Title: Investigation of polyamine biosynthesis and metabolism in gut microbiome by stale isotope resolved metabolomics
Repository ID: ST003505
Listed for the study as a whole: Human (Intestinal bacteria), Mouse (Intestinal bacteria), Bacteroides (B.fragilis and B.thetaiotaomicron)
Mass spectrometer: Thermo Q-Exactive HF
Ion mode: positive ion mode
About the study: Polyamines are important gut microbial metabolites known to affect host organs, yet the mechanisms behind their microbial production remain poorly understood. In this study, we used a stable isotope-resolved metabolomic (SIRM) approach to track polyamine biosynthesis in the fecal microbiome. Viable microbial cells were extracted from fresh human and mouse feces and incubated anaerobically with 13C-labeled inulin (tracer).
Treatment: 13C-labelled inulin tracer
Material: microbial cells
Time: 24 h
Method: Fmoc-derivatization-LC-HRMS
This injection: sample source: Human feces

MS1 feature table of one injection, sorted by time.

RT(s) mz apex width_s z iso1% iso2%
634 80.0500 1.5e6 3 - - -
634 88.1125 2.3e6 5 - - -
634 220.1117 1.1e6 7 - - -
634 101.0964 1.0e6 22 - - -
635 130.1543 2.9e6 6 - - -
635 130.1998 9.0e5 3 - - -
637 114.0915 2.5e6 4 - - -
638 80.0500 1.6e6 3 - - -
638 81.0704 1.4e6 6 - - -
638 636.3055 5.6e5 8 - - -
640 608.2744 3.1e6 7 1 41 9
640 613.2297 2.4e6 8 1 43 -
640 369.1802 1.6e6 7 1 28 -
641 114.0915 2.6e6 5 - - -
641 102.1280 2.5e6 10 - - -
641 89.0601 2.1e6 9 - - -
641 81.0704 1.3e6 4 - - -
642 600.2119 5.3e5 6 1 40 -
643 99.5125 7.4e5 9 - - -
643 89.0601 1.8e6 2 - - -
643 80.0500 1.5e6 9 - - -
644 130.1989 9.9e5 9 - - -
645 89.0601 1.8e6 7 - - -
647 99.5125 6.9e5 4 - - -
647 80.0500 1.5e6 3 - - -
648 88.1125 2.7e6 4 - - -
648 277.1793 9.8e5 6 1 17 -
648 114.0915 2.3e6 11 - - -
649 102.1280 2.9e6 7 - - -
649 99.5125 7.5e5 2 - - -
649 312.2527 2.0e6 6 1 21 -
649 121.0647 5.7e5 9 - - -
649 131.1560 1.5e6 11 - - -
649 356.2787 6.5e5 5 1 26 -
650 183.1013 6.8e5 5 - - -
650 101.0600 2.9e6 4 - - -
650 81.0704 1.3e6 8 - - -
650 130.1206 8.3e5 2 - - -
651 130.1538 3.0e6 3 - - -
651 80.0500 1.5e6 2 - - -
652 118.0863 1.4e6 6 - - -
652 99.5125 7.3e5 34 - - -
652 197.1169 6.4e5 5 1 9 -
652 98.5123 5.2e5 17 - - -
653 81.0704 1.2e6 9 - - -
654 130.1987 1.0e6 2 - - -
654 130.1178 6.7e5 2 - - -
655 131.1560 1.4e6 4 - - -
655 131.1658 6.9e5 3 - - -
655 130.1542 3.0e6 8 - - -
657 101.0600 3.1e6 11 - - -
657 330.2996 1.3e6 7 1 27 -
659 465.2742 1.7e6 5 - - -
660 114.0915 2.3e6 9 - - -
660 131.1566 1.2e6 2 - - -
661 80.0500 1.5e6 2 - - -
661 101.0964 7.9e5 46 - - -
662 259.1900 1.1e6 7 1 17 -
662 131.1560 1.6e6 3 - - -
663 131.1566 1.1e6 1 - - -
664 130.1982 1.1e6 2 1 11 -
664 177.1636 1.0e6 7 - - -
665 102.1280 2.7e6 2 - - -
665 130.1544 2.9e6 7 - - -
666 102.1280 2.7e6 4 - - -
667 130.1210 7.9e5 2 - - -
667 130.1544 3.1e6 5 - - -
668 104.0497 7.9e5 6 - - -
668 130.1989 1.2e6 4 1 10 -
668 341.2833 8.1e5 6 1 26 -
668 392.1097 6.1e5 10 - - -
669 114.0915 2.1e6 6 - - -
669 81.0704 1.0e6 19 - - -
669 130.1183 9.5e5 2 - - -
670 89.0601 1.5e6 40 - - -
670 223.0960 5.6e5 7 - - -
670 131.1564 1.4e6 4 - - -
672 149.0167 1.0e6 4 - - -
672 303.1801 9.3e5 6 1 18 -
672 273.1844 7.8e5 7 - - -
672 130.1989 1.2e6 4 - - -
673 317.1144 6.7e5 8 - - -
673 151.0273 1.0e6 8 - - -
674 131.1560 1.5e6 7 - - -
674 121.0284 2.1e6 8 - - -
675 130.1993 1.2e6 2 - - -
675 167.0337 5.0e5 7 - - -
675 114.0915 1.7e6 4 - - -
675 131.1567 1.2e6 2 - - -
676 101.0600 2.4e6 12 - - -
677 427.3562 6.0e5 7 1 39 -
677 272.2581 5.9e5 20 1 23 -
677 114.0915 1.8e6 3 - - -
678 102.1280 2.8e6 2 - - -
678 130.1543 3.0e6 8 - - -
679 130.1995 1.1e6 5 - - -
679 130.1210 6.7e5 3 - - -
681 114.0915 1.7e6 4 - - -
681 102.1280 2.7e6 2 - - -
683 102.1280 3.1e6 5 - - -
